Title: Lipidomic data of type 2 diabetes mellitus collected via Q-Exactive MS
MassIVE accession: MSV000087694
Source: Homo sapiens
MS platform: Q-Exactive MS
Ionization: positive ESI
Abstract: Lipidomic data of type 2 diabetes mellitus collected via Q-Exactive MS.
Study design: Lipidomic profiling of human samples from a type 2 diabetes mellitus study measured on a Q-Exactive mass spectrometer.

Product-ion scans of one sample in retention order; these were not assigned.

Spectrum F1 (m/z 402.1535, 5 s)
m/z | relative abundance
----- | -----
67.0629 | 23
69.0453 | 34
70.0531 | 118
83.0610 | 142
84.0689 | 34
89.0605 | 39
92.0212 | 127
93.0586 | 27
105.0702 | 33
108.0815 | 40
118.0650 | 41
173.0206 | 101
198.0526 | 43
200.0676 | 64
212.0679 | 120
216.0625 | 44
229.0947 | 31
241.0947 | 187
257.0898 | 36
262.0828 | 41
267.0762 | 36
331.1263 | 34
359.1353 | 41
374.1465 | 999
375.1506 | 47
402.1526 | 172

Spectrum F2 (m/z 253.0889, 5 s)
m/z | relative abundance
----- | -----
59.0612 | 999
108.9268 | 312
116.9681 | 438
126.9370 | 40
132.9630 | 107
168.9838 | 196
195.0360 | 403

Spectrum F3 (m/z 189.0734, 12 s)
m/z | relative abundance
----- | -----
62.9825 | 29
77.1027 | 40
88.0219 | 73
90.0176 | 66
93.0578 | 68
106.0653 | 87
149.0232 | 999
189.0736 | 552

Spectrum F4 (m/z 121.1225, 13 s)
m/z | relative abundance
----- | -----
53.0029 | 702
59.0499 | 289
60.0452 | 761
60.0532 | 352
61.0291 | 265
62.9297 | 545
65.0391 | 261
93.0453 | 999

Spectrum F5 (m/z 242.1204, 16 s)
m/z | relative abundance
----- | -----
65.0742 | 17
79.9385 | 16
80.9480 | 19
92.0186 | 21
92.0234 | 24
98.9756 | 119
106.0653 | 272
116.9860 | 78
154.1042 | 19
158.0108 | 22
198.0926 | 21
214.0880 | 19
242.1203 | 999

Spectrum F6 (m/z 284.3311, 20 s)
m/z | relative abundance
----- | -----
57.0707 | 87
71.0863 | 56
92.0214 | 75
101.9492 | 46
116.9681 | 241
124.8848 | 50
150.9554 | 55
193.0034 | 90
243.9967 | 53
284.3311 | 999

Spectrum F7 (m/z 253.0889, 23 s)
m/z | relative abundance
----- | -----
59.0612 | 999
92.0214 | 47
108.9268 | 309
116.9681 | 446
126.9373 | 45
132.9628 | 73
150.9555 | 22
168.9839 | 188
195.0361 | 427

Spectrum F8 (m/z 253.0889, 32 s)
m/z | relative abundance
----- | -----
59.0612 | 999
92.0201 | 22
108.9268 | 295
116.9681 | 465
126.9371 | 45
132.9628 | 99
150.9554 | 23
168.9838 | 185
195.0360 | 454

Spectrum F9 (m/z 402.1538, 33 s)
m/z | relative abundance
----- | -----
68.8871 | 27
69.0456 | 55
70.0531 | 153
83.0608 | 63
89.0605 | 32
92.0221 | 30
105.0700 | 42
118.0655 | 31
119.0602 | 29
120.0803 | 25
173.0206 | 116
188.0686 | 51
200.0683 | 40
212.0685 | 106
216.0620 | 43
229.0946 | 31
241.0941 | 176
257.0901 | 54
374.1469 | 999
375.1504 | 47
402.1532 | 176

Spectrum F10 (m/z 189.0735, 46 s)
m/z | relative abundance
----- | -----
88.0220 | 57
89.0257 | 45
90.0181 | 47
91.0866 | 34
93.0577 | 63
106.0654 | 75
121.0287 | 54
123.9646 | 43
146.0375 | 38
149.0232 | 999
167.0240 | 46
189.0734 | 457

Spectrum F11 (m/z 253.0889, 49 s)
m/z | relative abundance
----- | -----
59.0612 | 999
108.9267 | 308
116.9681 | 463
126.9368 | 26
132.9630 | 105
168.9839 | 227
195.0360 | 502

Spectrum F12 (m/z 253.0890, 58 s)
m/z | relative abundance
----- | -----
59.0612 | 999
92.0241 | 22
108.9268 | 304
116.9682 | 470
126.9369 | 53
132.9630 | 69
150.9557 | 44
168.9837 | 173
193.0034 | 21
195.0361 | 464

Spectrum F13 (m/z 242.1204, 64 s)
m/z | relative abundance
----- | -----
62.9740 | 16
92.0203 | 60
93.0577 | 28
98.9759 | 109
106.0654 | 279
116.9860 | 79
140.0014 | 24
158.0130 | 19
214.0893 | 25
242.1202 | 999

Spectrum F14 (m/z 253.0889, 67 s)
m/z | relative abundance
----- | -----
59.0612 | 999
108.9268 | 279
116.9681 | 473
126.9373 | 55
132.9631 | 78
150.9561 | 21
168.9837 | 168
195.0361 | 434

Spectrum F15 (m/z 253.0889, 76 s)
m/z | relative abundance
----- | -----
59.0611 | 999
108.9267 | 328
116.9682 | 416
126.9371 | 70
132.9629 | 115
168.9838 | 177
193.0026 | 28
195.0357 | 439

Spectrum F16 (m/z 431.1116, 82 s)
m/z | relative abundance
----- | -----
53.9770 | 41
90.9768 | 52
116.9682 | 985
134.9785 | 162
195.0359 | 961
237.0826 | 999
340.8837 | 47

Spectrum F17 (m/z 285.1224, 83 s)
m/z | relative abundance
----- | -----
57.0707 | 263
65.9302 | 161
71.0863 | 182
95.0421 | 165
116.9682 | 999
150.9547 | 186
193.0030 | 246

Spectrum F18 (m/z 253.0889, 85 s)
m/z | relative abundance
----- | -----
59.0612 | 999
92.0223 | 43
108.9267 | 350
116.9682 | 527
126.9376 | 50
132.9628 | 108
150.9557 | 31
150.9737 | 20
168.9840 | 188
193.0029 | 26
193.0201 | 20
195.0358 | 374

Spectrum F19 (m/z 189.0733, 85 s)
m/z | relative abundance
----- | -----
65.0391 | 39
83.0859 | 47
88.0219 | 60
90.0179 | 76
93.0577 | 60
106.0657 | 55
149.0230 | 999
167.0242 | 45
189.0734 | 499

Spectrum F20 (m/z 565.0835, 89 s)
m/z | relative abundance
----- | -----
89.0603 | 210
116.9681 | 468
133.0858 | 97
177.1121 | 26
184.8556 | 49
195.0359 | 999
268.9491 | 79
310.9968 | 96
329.0068 | 118
371.0540 | 695
372.0585 | 44
547.3309 | 54

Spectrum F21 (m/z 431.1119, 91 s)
m/z | relative abundance
----- | -----
85.0654 | 30
92.0196 | 69
92.0245 | 25
116.9682 | 999
134.9786 | 116
172.9310 | 24
195.0360 | 802
196.0381 | 21
237.0826 | 685
333.8489 | 23
354.0883 | 22

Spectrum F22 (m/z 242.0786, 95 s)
m/z | relative abundance
----- | -----
86.0969 | 191
104.1073 | 21
166.0626 | 70
184.0732 | 999
242.0785 | 240

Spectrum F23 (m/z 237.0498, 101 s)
m/z | relative abundance
----- | -----
116.9681 | 999
134.9785 | 79
152.9890 | 29
195.0360 | 495
200.1451 | 22
237.0495 | 248

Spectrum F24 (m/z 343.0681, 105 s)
m/z | relative abundance
----- | -----
58.0660 | 28
87.0443 | 21
89.0602 | 32
118.9868 | 39
205.0234 | 52
219.0396 | 27
223.0335 | 47
237.0494 | 999
238.0527 | 34
268.9947 | 62
283.0106 | 92
301.0209 | 823
302.0241 | 24
343.0677 | 780

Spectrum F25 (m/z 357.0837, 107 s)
m/z | relative abundance
----- | -----
58.0659 | 50
59.0499 | 26
89.0602 | 23
114.0662 | 32
118.9868 | 25
140.1434 | 31
205.0228 | 21
219.0384 | 23
223.0337 | 26
237.0494 | 594
268.9947 | 38
283.0094 | 46
301.0209 | 999
315.0364 | 101
339.2382 | 20
357.0878 | 26

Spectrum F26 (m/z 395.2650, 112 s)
m/z | relative abundance
----- | -----
57.0707 | 81
58.0659 | 30
234.1236 | 45
235.1076 | 33
244.1075 | 22
275.1755 | 25
318.1809 | 542
319.1841 | 36
350.2069 | 999
351.2104 | 87
395.2664 | 103

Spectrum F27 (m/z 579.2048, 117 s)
m/z | relative abundance
----- | -----
59.0499 | 56
87.0447 | 25
89.0602 | 122
116.9681 | 679
133.0860 | 46
134.9785 | 22
152.9887 | 21
195.0359 | 999
196.0399 | 29

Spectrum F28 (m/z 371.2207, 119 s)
m/z | relative abundance
----- | -----
57.0707 | 68
105.0703 | 41
106.0735 | 27
116.9681 | 306
159.0310 | 29
195.0359 | 344
242.1050 | 61
243.0886 | 91
252.0894 | 42
268.9488 | 20
326.1625 | 999
327.1657 | 70
329.0065 | 38
371.2188 | 63

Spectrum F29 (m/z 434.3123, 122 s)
m/z | relative abundance
----- | -----
59.0612 | 999
60.0816 | 22
376.2592 | 151
434.3123 | 110

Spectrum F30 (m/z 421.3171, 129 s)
m/z | relative abundance
----- | -----
57.0707 | 38
209.1282 | 31
292.2015 | 39
293.1847 | 50
302.1858 | 98
376.2591 | 999
377.2620 | 115
421.3168 | 158

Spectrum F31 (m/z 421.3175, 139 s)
m/z | relative abundance
----- | -----
57.0707 | 43
209.1284 | 45
292.2016 | 39
293.1849 | 57
302.1863 | 107
376.2591 | 999
377.2628 | 93
404.2897 | 26
421.3179 | 206

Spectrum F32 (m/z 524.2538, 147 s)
m/z | relative abundance
----- | -----
83.0497 | 114
117.0101 | 81
135.0205 | 32
147.0204 | 36
165.0309 | 109
175.0153 | 149
181.0259 | 28
231.0779 | 42
275.0674 | 56
321.0279 | 28
331.1302 | 333
339.0388 | 24
369.1816 | 23
377.0911 | 97
387.1927 | 139
395.1016 | 223
433.1537 | 125
451.1641 | 999
452.1676 | 72

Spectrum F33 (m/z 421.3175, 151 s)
m/z | relative abundance
----- | -----
57.0707 | 54
59.0499 | 22
92.0219 | 53
209.1284 | 62
292.2011 | 46
293.1856 | 20
302.1871 | 92
349.0967 | 101
376.2592 | 999
377.2616 | 82
405.1591 | 57
421.3177 | 222

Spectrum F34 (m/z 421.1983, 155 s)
m/z | relative abundance
----- | -----
55.0551 | 11
57.0708 | 35
83.0500 | 12
92.0191 | 12
92.0241 | 16
119.0263 | 15
135.1173 | 11
175.0156 | 28
209.1284 | 15
292.2039 | 50
293.0361 | 30
293.1876 | 31
302.1866 | 43
349.0963 | 90
376.2582 | 492
377.2643 | 17
405.1565 | 52
421.1994 | 999

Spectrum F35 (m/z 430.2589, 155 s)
m/z | relative abundance
----- | -----
59.0612 | 128
92.0230 | 35
116.9681 | 147
119.0858 | 48
133.0648 | 999
134.0684 | 32
195.0359 | 109
237.0825 | 97
251.1272 | 308

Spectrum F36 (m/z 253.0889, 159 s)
m/z | relative abundance
----- | -----
57.0707 | 27
59.0612 | 999
92.0189 | 37
92.0248 | 30
95.0861 | 24
108.9269 | 288
109.1017 | 25
116.9681 | 500
126.9374 | 43
132.9629 | 78
150.9557 | 26
168.9836 | 168
195.0359 | 495
211.0302 | 21
235.1321 | 22

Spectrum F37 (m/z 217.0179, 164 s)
m/z | relative abundance
----- | -----
74.0971 | 28
75.0413 | 24
77.9739 | 25
80.9482 | 47
92.0199 | 152
130.0326 | 62
136.0828 | 28
149.0594 | 31
217.0179 | 999

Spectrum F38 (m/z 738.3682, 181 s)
m/z | relative abundance
----- | -----
60.0815 | 33
86.0969 | 157
104.1073 | 22
124.9998 | 78
184.0731 | 999
544.3394 | 244
545.3432 | 23

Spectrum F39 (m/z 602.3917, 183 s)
m/z | relative abundance
----- | -----
59.0499 | 22
60.0813 | 25
86.0969 | 118
92.0229 | 24
124.9997 | 58
184.0731 | 999
544.3386 | 219
545.3378 | 20

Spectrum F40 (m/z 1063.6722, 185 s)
m/z | relative abundance
----- | -----
86.0970 | 169
104.1073 | 45
124.9999 | 88
146.9816 | 27
184.0732 | 999
520.3395 | 78
544.3393 | 81
1063.6709 | 193

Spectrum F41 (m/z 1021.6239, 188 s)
m/z | relative abundance
----- | -----
86.0969 | 119
124.9998 | 68
184.0731 | 999
520.3394 | 332
521.3431 | 32

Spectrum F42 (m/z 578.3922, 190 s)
m/z | relative abundance
----- | -----
86.0968 | 130
104.1073 | 24
124.9998 | 66
184.0732 | 999
520.3386 | 242

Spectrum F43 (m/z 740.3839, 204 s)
m/z | relative abundance
----- | -----
60.0816 | 27
86.0970 | 134
104.1073 | 24
124.9999 | 69
184.0732 | 999
185.0768 | 20
546.3555 | 229
547.3563 | 26

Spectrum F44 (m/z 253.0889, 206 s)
m/z | relative abundance
----- | -----
59.0612 | 999
92.0209 | 22
108.9268 | 342
116.9682 | 420
126.9370 | 27
132.9629 | 110
150.9555 | 43
168.9839 | 194
193.0022 | 23
195.0361 | 445
211.0307 | 49

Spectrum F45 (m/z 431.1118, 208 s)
m/z | relative abundance
----- | -----
55.9306 | 22
81.0177 | 26
85.0655 | 46
116.9682 | 999
130.0497 | 40
134.9783 | 52
145.8622 | 31
195.0362 | 779
237.0829 | 666
240.2681 | 37
241.2722 | 105

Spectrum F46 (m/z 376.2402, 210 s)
m/z | relative abundance
----- | -----
53.9256 | 173
57.0707 | 811
92.0187 | 199
92.0234 | 444
94.0771 | 198
152.0497 | 186
163.9465 | 190
208.0041 | 211
209.1309 | 253
302.1864 | 999
334.2515 | 269
338.2672 | 260
339.2708 | 293

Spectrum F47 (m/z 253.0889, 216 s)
m/z | relative abundance
----- | -----
59.0612 | 999
81.0704 | 24
92.0227 | 33
108.9268 | 325
116.9682 | 483
126.9371 | 77
132.9630 | 121
150.9557 | 33
168.9840 | 171
193.0025 | 33
195.0361 | 387

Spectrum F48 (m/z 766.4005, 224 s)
m/z | relative abundance
----- | -----
60.0815 | 30
86.0970 | 159
104.1072 | 23
124.9998 | 86
184.0732 | 999
572.3708 | 231
573.3789 | 32

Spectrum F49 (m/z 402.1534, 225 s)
m/z | relative abundance
----- | -----
60.0453 | 70
60.0816 | 107
70.0534 | 56
83.0611 | 27
85.0290 | 999
86.0323 | 205
241.0939 | 55
342.2727 | 44
370.2079 | 32
374.1469 | 294
402.1531 | 39

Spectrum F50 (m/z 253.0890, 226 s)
m/z | relative abundance
----- | -----
59.0612 | 999
69.0705 | 34
71.0862 | 29
81.0704 | 32
83.0859 | 33
92.0224 | 33
95.0861 | 62
99.0809 | 22
108.9269 | 367
109.1014 | 23
116.9682 | 559
126.9373 | 58
132.9635 | 106
134.9789 | 21
150.9559 | 26
168.9839 | 232
195.0363 | 385

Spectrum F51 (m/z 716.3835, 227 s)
m/z | relative abundance
----- | -----
86.0970 | 127
125.0000 | 75
184.0732 | 999
185.0761 | 22
522.3547 | 197
523.3563 | 31
